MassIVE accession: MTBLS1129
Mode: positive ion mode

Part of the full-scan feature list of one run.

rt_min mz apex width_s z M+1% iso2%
2.91 520.565 5.5e3 1 - - -
2.91 215.092 5.0e3 31 - - -
2.93 675.339 8.8e3 3 - - -
2.94 506.759 2.0e4 2 - - -
2.94 506.509 1.9e4 2 2 67 -
2.94 675.006 7.8e3 2 3 98 -
2.95 554.066 5.6e3 2 - - -
2.95 448.208 6.8e3 2 3 80 -
2.97 547.329 1.3e4 3 - - -
2.97 585.286 9.0e3 2 1 27 18
2.97 293.145 5.4e3 2 2 25 -
2.98 547.334 1.3e4 2 - - -
2.98 837.148 9.2e3 3 2 56 -
2.98 957.308 6.6e3 3 - - -
2.98 956.743 1.9e4 4 - - -
2.98 956.884 1.9e4 3 - - -
2.98 956.595 1.9e4 2 1 12 -
2.98 957.025 1.5e4 3 - - -
2.98 956.454 1.3e4 2 1 30 -
2.98 837.277 9.9e3 4 - - -
2.98 957.168 9.8e3 3 - - -
2.98 837.397 9.5e3 3 - - -
2.98 468.966 6.7e3 2 - - -
2.99 459.232 4.5e4 2 2 55 -
2.99 459.479 4.4e4 2 - - -
2.99 666.544 1.9e4 2 - - -
2.99 956.733 1.8e4 3 - - -
2.99 611.968 1.8e4 2 3 112 -
2.99 666.746 1.3e4 3 - - -
2.99 666.148 1.1e4 2 1 30 -
2.99 459.984 9.0e3 2 - - -
2.99 555.624 8.3e3 2 - - -
2.99 555.458 8.3e3 3 3 75 -
2.99 956.309 6.7e3 3 - - -
2.99 837.028 6.6e3 3 2 115 -
2.99 666.943 6.3e3 4 - - -
2.99 468.718 6.0e3 2 2 60 -
2.99 555.290 4.4e3 2 - - -
3.00 666.348 1.9e4 3 1 10 -
3.02 298.045 5.4e4 1 - - -
3.02 316.056 2.0e4 1 - - -
3.02 198.939 1.3e4 1 - - -
3.02 318.880 1.2e4 2 - - -
3.02 194.154 1.1e4 124 - - -
3.02 231.908 8.2e3 80 - - -
3.02 259.993 6.7e3 2 - - -
3.02 280.095 6.2e3 2 - - -
3.02 255.945 1.4e4 11 - - -
3.03 783.853 1.9e4 2 2 78 -
3.03 613.341 6.5e4 2 1 22 -
3.03 535.554 9.3e3 3 3 84 -
3.03 591.358 7.3e3 2 - - -
3.03 629.313 5.7e3 3 - - -
3.03 315.156 5.3e3 2 - - -
3.04 553.950 8.8e3 2 3 81 -
3.05 930.580 7.6e3 3 - - -
3.05 930.009 7.1e3 3 1 28 -
3.05 930.720 5.6e3 2 - - -
3.05 930.151 1.0e4 3 - - -
3.05 930.437 9.9e3 3 - - -
3.05 779.893 4.9e3 2 1 36 -
3.06 520.266 1.6e4 2 3 82 -
3.06 930.293 1.0e4 3 - - -
3.06 645.076 6.7e3 2 2 41 -
3.06 540.040 4.4e3 2 - - -
3.07 258.215 4.2e4 2 2 32 -
3.07 515.419 2.0e4 2 1 30 -
3.08 481.234 2.0e4 2 3 79 -
3.08 484.245 4.8e3 2 2 55 -
3.08 239.966 7.0e3 14 - - -
3.08 491.730 5.4e3 2 2 52 -
3.08 721.345 5.2e3 2 2 102 -
3.09 556.989 1.5e4 2 3 94 -
3.09 329.187 6.9e3 2 2 33 -
3.09 652.412 6.3e4 2 1 24 5
3.09 657.365 3.5e4 2 1 23 -
3.09 318.196 6.9e3 2 2 30 -
3.09 337.167 5.6e3 2 - - -
3.09 326.709 4.8e3 2 - - -
3.09 236.999 4.5e3 23 - - -
3.11 185.022 4.5e3 6 - - -
3.11 243.206 1.4e4 2 1 15 -
3.11 726.341 7.8e3 2 2 72 -
3.12 451.219 4.7e3 2 - - -
3.12 422.550 6.8e3 2 3 59 -
3.12 506.520 4.7e3 2 - - -
3.13 326.826 9.2e3 2 3 58 -
3.13 489.733 7.2e3 2 2 67 -
3.14 696.437 3.9e4 2 1 24 5
3.14 701.392 2.0e4 2 1 28 -
3.14 348.722 9.2e3 2 2 33 -
3.14 340.210 6.9e3 3 2 36 -
3.14 359.182 5.7e3 2 - - -
3.14 962.717 1.5e4 3 - - -
3.14 273.166 1.3e4 3 1 15 -
3.14 962.857 1.2e4 3 - - -
3.14 962.565 1.2e4 3 - - -
3.14 351.200 7.0e3 2 2 34 -
3.14 963.139 6.8e3 3 - - -
3.14 713.423 6.0e3 2 1 41 -
3.14 962.285 4.9e3 3 1 78 -
3.15 962.998 9.5e3 3 - - -
3.15 962.428 8.7e3 3 - - -
3.15 239.088 2.9e4 3 - - -
3.15 229.139 1.4e4 6 1 12 -
3.15 217.107 6.8e3 4 - - -
3.16 919.130 1.9e4 3 - - -
3.16 918.990 1.8e4 3 1 11 -
3.16 919.277 1.6e4 3 - - -
3.16 918.845 1.4e4 3 1 24 -
3.16 919.419 1.2e4 3 - - -
3.16 358.712 9.1e3 2 - - -
3.16 919.561 7.6e3 3 - - -
3.16 918.702 6.9e3 3 1 69 -
3.17 904.697 8.4e3 3 - - -
3.17 904.842 7.6e3 3 - - -
3.17 904.989 5.3e3 3 - - -
3.17 904.548 8.7e3 2 - - -
3.17 904.414 6.1e3 3 1 23 -
3.18 241.105 6.2e3 2 - - -
3.18 569.271 4.7e3 3 3 83 -
3.19 745.420 1.5e4 2 1 27 -
3.19 370.735 1.2e4 2 - - -
3.19 255.942 1.1e4 3 - - -
3.19 379.248 5.9e3 2 2 42 -
3.19 381.196 5.7e3 2 - - -
3.19 740.462 2.8e4 2 1 27 -
3.19 373.214 6.5e3 2 2 35 -
3.19 362.224 6.2e3 2 2 36 -
3.19 381.726 5.4e3 2 2 35 -
3.19 126.989 4.7e3 19 - - -
3.20 236.999 4.4e3 12 - - -
3.21 430.242 3.2e4 2 1 19 -
3.23 784.489 2.0e4 2 1 29 7
3.23 392.749 1.3e4 2 - - -
3.23 789.441 1.2e4 2 1 32 -
3.23 401.262 1.1e4 2 2 40 -
3.23 403.739 8.0e3 2 2 37 -
3.23 403.210 6.4e3 2 - - -
3.23 384.235 4.5e3 2 2 42 -
3.24 431.709 1.6e4 2 2 54 -
3.24 395.228 5.2e3 2 2 50 -
3.24 645.593 6.4e3 2 - - -
3.25 645.344 4.9e3 2 2 107 -
3.25 215.049 1.3e4 2 - - -
3.25 411.004 4.5e3 3 - - -
3.26 339.047 2.0e4 3 1 17 9
3.26 450.040 1.3e4 3 1 18 11
3.26 622.348 6.9e3 2 2 68 -
3.26 259.203 2.1e4 2 1 14 -
3.27 417.237 4.8e3 2 2 48 -
3.27 423.276 1.8e4 2 2 40 -
3.27 828.517 1.6e4 2 1 35 -
3.27 414.763 1.3e4 2 2 40 -
3.27 425.753 1.1e4 2 2 39 -
3.27 833.471 9.3e3 2 1 33 -
3.27 425.222 5.6e3 2 - - -
3.28 184.003 1.3e4 124 - - -
3.28 631.339 5.6e3 2 - - -
3.29 97.992 4.2e4 124 - - -
3.29 203.063 1.0e4 4 1 13 -
3.30 82.014 5.1e3 123 - - -
3.30 299.110 1.6e4 2 1 12 -
3.30 406.653 1.5e4 2 2 40 -
3.31 445.289 2.4e4 2 2 41 -
3.31 447.766 1.4e4 2 2 32 -
3.31 872.541 1.3e4 2 1 35 -
3.31 436.776 1.2e4 2 2 47 -
3.31 877.493 7.3e3 2 1 34 -
3.31 447.232 5.2e3 2 - - -
3.31 450.243 4.4e3 2 - - -
3.32 285.131 6.5e3 2 - - -
3.33 705.225 3.1e4 4 - - -
3.33 185.114 1.8e4 3 - - -
3.33 591.644 1.4e4 2 3 96 -
3.33 857.573 1.3e4 4 - - -
3.33 769.612 1.1e4 4 - - -
3.33 952.522 9.7e3 5 - - -
3.33 659.753 6.9e3 3 - - -
3.33 769.250 3.9e4 3 - - -
3.33 846.069 2.5e4 4 - - -
3.33 769.428 2.4e4 3 - - -
3.33 705.395 2.0e4 4 - - -
3.33 846.272 1.6e4 4 - - -
3.33 650.980 1.5e4 4 - - -
3.33 939.850 1.3e4 4 - - -
3.33 651.133 1.2e4 4 - - -
3.33 779.795 1.1e4 4 - - -
3.33 939.738 1.1e4 4 3 97 -
3.33 952.634 9.6e3 5 - - -
3.33 952.409 8.0e3 5 - - -
3.33 940.296 6.3e3 5 - - -
3.33 830.594 5.3e3 4 - - -
3.33 712.086 4.7e3 3 - - -
3.34 779.613 1.9e4 5 - - -
3.34 857.470 1.4e4 5 - - -
3.34 939.962 1.3e4 4 - - -
3.34 705.560 8.6e3 4 - - -
3.34 659.827 7.2e3 2 - - -
3.34 651.287 5.3e3 4 - - -
